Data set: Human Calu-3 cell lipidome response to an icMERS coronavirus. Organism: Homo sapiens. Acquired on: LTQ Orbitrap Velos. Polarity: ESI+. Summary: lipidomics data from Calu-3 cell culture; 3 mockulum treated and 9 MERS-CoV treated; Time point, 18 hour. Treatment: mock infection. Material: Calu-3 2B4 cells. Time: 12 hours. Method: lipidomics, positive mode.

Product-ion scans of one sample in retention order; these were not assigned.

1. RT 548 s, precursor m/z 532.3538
strong (>30%): 431.2341 375.1720
medium (5-30%): 487.2970
weak (<5%): 319.1073 233.1296 157.1337

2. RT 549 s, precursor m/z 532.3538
strong (>30%): 487.3165
medium (5-30%): 431.2191
weak (<5%): 515.3227 514.4276 486.3318

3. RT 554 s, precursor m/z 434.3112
strong (>30%): 416.3117 376.2556
medium (5-30%): 419.3066 417.3428 402.3073 399.3801 389.3848 378.2264 375.3691 374.3535 350.3513 332.2431 324.9939 323.0417 321.0331
weak (<5%): 426.1957 425.0089 377.1720 334.4046 322.1703 280.1743 264.2474

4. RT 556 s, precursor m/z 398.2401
strong (>30%): 381.2827 380.2993 362.2414 353.2485 338.2529
medium (5-30%): 379.6733 366.2426 363.3350 356.7197 341.0636 340.1836 335.1905 311.2667

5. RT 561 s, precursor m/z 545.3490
strong (>30%): 528.4805 527.4821 487.4484 485.5024 469.2419 413.3290
medium (5-30%): 529.4734 513.3297 489.1852 486.7360 471.4458 463.2523 447.3225 446.0667 427.2810 405.4694 399.3401 390.1313 383.3797 376.3142 355.3585 170.1568

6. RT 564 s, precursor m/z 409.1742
strong (>30%): 394.4355 392.3076 391.3027
medium (5-30%): 393.6532 390.3163 377.3156 374.3230 373.3572 363.2911 353.2943 352.2583 351.3014 349.3530 336.2973 327.2547 309.2169 308.2132 307.3271 295.2790 277.2415 195.1570 140.1314

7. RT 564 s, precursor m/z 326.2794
strong (>30%): 266.9896 249.0917
medium (5-30%): 308.2617 294.1510 266.0060 265.9876 202.9546 198.8876 164.9198 160.0990 137.0970 105.0335

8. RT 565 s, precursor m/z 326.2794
strong (>30%): 309.2744 308.2558 205.1884
medium (5-30%): 298.0905 295.2943 294.2276 291.3011 290.2278 281.2463 280.2985 267.3067 266.1615 255.1913 251.0961 249.2057 243.0412 238.1897 228.2040 212.2696 207.1635 175.0022 148.9746

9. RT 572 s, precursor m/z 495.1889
strong (>30%): 495.1913 439.1287 369.1831 313.1205
medium (5-30%): 383.0675 283.1095 209.0578 195.0421 181.0264 179.0471 127.0157
weak (<5%): 329.1143 257.0582 227.0481

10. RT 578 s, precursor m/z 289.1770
strong (>30%): 271.1895 106.0346
medium (5-30%): 272.2499 261.2762 247.2290 245.2651 243.1194 233.1915 232.2575 231.2517 228.2629 227.1959 187.1292 177.2299 171.1771 167.1092 149.0011 123.1175 107.0835 88.1207
weak (<5%): 207.1878 191.1113

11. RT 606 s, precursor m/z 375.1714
strong (>30%): 375.1726 319.1095 263.0470
weak (<5%): 318.1808 290.1865

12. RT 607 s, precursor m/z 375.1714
strong (>30%): 319.0900
weak (<5%): 263.0237
